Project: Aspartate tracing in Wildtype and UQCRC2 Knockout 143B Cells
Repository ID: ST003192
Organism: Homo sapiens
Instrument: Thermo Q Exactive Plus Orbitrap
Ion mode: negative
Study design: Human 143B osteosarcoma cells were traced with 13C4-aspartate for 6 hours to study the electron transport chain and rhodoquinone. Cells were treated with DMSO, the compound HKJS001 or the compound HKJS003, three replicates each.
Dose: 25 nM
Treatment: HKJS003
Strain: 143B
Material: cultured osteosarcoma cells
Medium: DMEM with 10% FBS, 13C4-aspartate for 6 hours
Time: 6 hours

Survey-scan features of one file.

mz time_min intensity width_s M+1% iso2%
118.040 0.08 3.7e4 4 - -
150.055 0.11 2.9e4 13 - -
140.034 0.11 2.4e4 6 - -
215.164 0.13 3.0e4 6 - -
195.102 0.13 2.6e4 9 - -
154.094 0.16 2.8e4 13 - -
88.047 0.16 2.3e4 9 - -
108.020 0.18 4.5e4 6 - -
219.983 0.18 2.4e4 7 - -
214.188 0.21 3.2e4 15 - -
126.018 0.23 2.7e4 10 - -
145.060 0.25 3.0e4 12 - -
113.034 0.25 2.4e4 9 - -
107.035 0.28 9.6e4 7 - -
93.030 0.28 3.6e4 13 - -
149.059 0.28 3.5e4 18 - -
125.899 0.28 2.8e4 12 - -
99.018 0.28 2.4e4 15 - -
90.008 0.30 2.2e5 19 - -
157.133 0.30 2.9e4 7 - -
198.953 0.30 2.4e4 10 - -
255.210 0.30 2.4e4 7 - -
105.988 0.33 4.4e4 45 - -
80.964 0.35 2.2e5 192 - -
157.115 0.35 8.1e4 12 - -
108.020 0.35 4.7e4 9 - -
93.000 0.35 2.3e4 18 - -
140.034 0.38 2.8e4 19 - -
85.998 0.40 5.8e4 63 - -
128.070 0.40 3.8e4 63 - -
105.033 0.40 3.5e4 26 - -
215.164 0.40 3.0e4 13 - -
191.107 0.40 2.6e4 50 - -
283.277 0.40 2.7e4 29 - -
198.113 0.42 3.2e4 35 - -
109.941 0.42 2.3e4 15 - -
155.034 0.42 2.3e4 16 - -
157.128 0.45 7.7e4 22 - -
124.050 0.45 3.2e4 44 - -
157.111 0.45 2.6e4 7 - -
137.939 0.47 9.8e4 85 - -
208.097 0.47 3.2e4 32 - -
130.991 0.47 2.4e4 15 - -
150.091 0.47 2.4e4 34 - -
116.070 0.50 1.9e5 350 - -
74.023 0.50 1.5e5 12 - -
157.116 0.50 8.7e4 19 - -
245.894 0.50 2.7e4 35 - -
115.071 0.50 2.7e4 13 - -
192.102 0.52 4.3e4 76 - -
201.149 0.52 2.9e4 6 - -
163.075 0.52 2.6e4 31 - -
157.057 0.52 2.6e4 32 - -
139.111 0.55 2.9e4 25 - -
97.064 0.55 2.8e4 15 - -
150.066 0.55 2.3e4 6 - -
157.129 0.57 8.0e4 12 - -
120.055 0.57 5.0e4 18 - -
108.020 0.57 4.4e4 10 - -
105.044 0.57 3.0e4 7 - -
154.094 0.57 2.9e4 22 - -
167.835 0.57 2.6e4 9 - -
134.035 0.59 2.6e4 7 - -
207.138 0.59 2.5e4 10 - -
183.065 0.59 2.4e4 7 - -
157.116 0.62 7.9e4 13 - -
193.086 0.62 2.6e4 15 - -
237.133 0.64 2.5e4 12 - -
82.953 0.67 2.0e5 55 - -
179.055 0.67 3.5e4 39 - -
177.091 0.67 3.4e4 25 - -
157.058 0.67 2.4e4 10 - -
154.050 0.67 2.3e4 6 - -
132.055 0.69 1.3e5 36 - -
157.115 0.69 8.2e4 7 - -
118.040 0.69 3.6e4 18 - -
150.055 0.72 3.5e4 25 - -
184.097 0.72 3.1e4 39 - -
188.100 0.72 2.7e4 7 - -
97.064 0.72 2.3e4 6 - -
156.110 0.74 3.2e4 38 - -
201.149 0.74 2.4e4 29 - -
120.044 0.74 2.3e4 6 - -
157.116 0.76 7.9e4 6 - -
125.899 0.76 4.2e4 22 - -
93.030 0.76 4.0e4 13 - -
82.040 0.76 3.6e4 39 - -
90.008 0.79 2.2e5 38 - -
207.138 0.79 2.6e4 20 - -
165.091 0.79 2.6e4 22 - -
166.086 0.79 2.3e4 23 - -
92.024 0.81 5.4e4 12 - -
105.033 0.81 3.7e4 29 - -
141.018 0.81 3.4e4 34 - -
113.034 0.81 2.9e4 6 - -
113.096 0.81 2.8e4 35 - -
154.050 0.81 2.6e4 13 - -
181.122 0.81 2.4e4 7 - -
116.078 0.84 1.9e5 285 - -
108.020 0.84 3.9e4 6 - -
130.991 0.84 3.0e4 19 - -
186.084 0.84 2.5e4 9 - -
152.034 0.84 2.5e4 50 - -
187.106 0.86 3.0e4 50 - -
156.138 0.86 3.0e4 47 - -
157.058 0.86 2.6e4 15 - -
127.075 0.89 1.6e5 321 - -
184.097 0.89 3.6e4 16 - -
119.034 0.89 3.0e4 28 - -
112.998 0.89 2.7e4 63 - -
105.044 0.89 2.7e4 7 - -
152.107 0.89 2.5e4 9 - -
120.044 0.89 2.4e4 16 - -
154.094 0.89 2.3e4 18 - -
172.097 0.91 2.8e4 18 - -
97.064 0.91 2.7e4 13 - -
167.835 0.91 2.5e4 15 - -
157.129 0.94 8.6e4 20 - -
114.935 0.94 5.6e4 7 - -
125.899 0.94 4.6e4 15 - -
142.094 0.96 2.9e4 19 - -
91.039 0.96 2.8e4 16 - -
138.055 0.98 2.3e4 12 - -
135.944 1.01 2.1e5 18 - -
108.020 1.01 4.3e4 6 - -
109.941 1.01 3.2e4 51 - -
96.976 1.01 2.8e4 26 - -
183.065 1.01 2.7e4 41 - -
219.983 1.01 2.7e4 6 - -
130.058 1.01 2.5e4 10 - -
195.102 1.03 2.6e4 25 - -
125.899 1.06 3.8e4 9 - -
169.133 1.06 2.3e4 9 - -
219.983 1.11 3.0e4 7 - -
93.000 1.11 2.4e4 20 - -
90.008 1.13 2.1e5 70 - -
135.944 1.13 1.9e5 81 - -
132.866 1.13 5.6e4 36 - -
214.188 1.13 3.6e4 58 - -
198.953 1.13 3.5e4 18 - -
93.030 1.13 3.5e4 7 - -
150.055 1.13 3.1e4 13 - -
208.097 1.13 2.8e4 13 - -
197.081 1.13 2.8e4 13 - -
237.133 1.13 2.5e4 26 - -
165.091 1.13 2.4e4 22 - -
355.097 1.13 2.3e4 73 - -
132.055 1.15 1.5e5 13 - -
157.128 1.15 7.3e4 9 - -
177.091 1.15 3.0e4 19 - -
97.064 1.15 2.6e4 20 - -
157.116 1.18 6.5e4 6 - -
114.935 1.20 6.7e4 15 - -
90.932 1.20 2.9e4 42 - -
105.934 1.20 2.9e4 20 - -
139.111 1.20 2.5e4 18 - -
105.988 1.20 2.4e4 13 - -
186.084 1.20 2.4e4 9 - -
107.035 1.23 2.3e5 9 - -
91.029 1.23 9.4e4 13 - -
120.055 1.23 8.0e4 13 - -
157.115 1.23 7.6e4 12 - -
148.050 1.23 7.1e4 7 - -
134.035 1.23 6.4e4 7 - -
92.024 1.23 5.1e4 16 - -
81.044 1.23 4.6e4 13 - -
99.018 1.23 4.6e4 13 - -
125.898 1.23 4.0e4 10 - -
82.040 1.23 3.6e4 10 - -
105.033 1.23 3.1e4 17 - -
170.089 1.23 2.5e4 6 - -
108.020 1.25 5.4e4 6 - -
112.998 1.25 2.8e4 13 - -
157.186 1.25 2.4e4 12 - -
206.046 1.30 6.5e4 55 - -
169.833 1.30 3.6e4 31 - -
164.107 1.30 2.9e4 32 - -
142.094 1.30 2.7e4 13 - -
173.045 1.30 2.5e4 6 - -
178.086 1.30 2.4e4 9 - -
157.116 1.32 7.5e4 6 - -
120.044 1.32 2.8e4 6 - -
198.113 1.32 2.3e4 10 - -
108.020 1.35 5.1e4 15 - -
127.896 1.37 3.4e4 19 - -
144.065 1.37 3.1e4 10 - -
465.303 1.38 9.0e4 6 28 -
857.518 1.40 1.7e5 9 62 -
861.549 1.40 1.6e5 9 57 -
865.502 1.40 1.2e5 7 66 -
819.517 1.40 1.0e5 7 - -
867.515 1.40 7.3e4 7 - -
417.768 1.40 5.5e4 9 - -
707.523 1.40 5.0e4 7 - -
125.899 1.40 4.1e4 9 - -
180.991 1.40 3.2e4 17 - -
119.034 1.40 3.0e4 12 - -
661.438 1.40 8.5e4 8 42 -
416.760 1.40 4.1e4 8 51 -
836.543 1.42 2.1e5 9 47 -
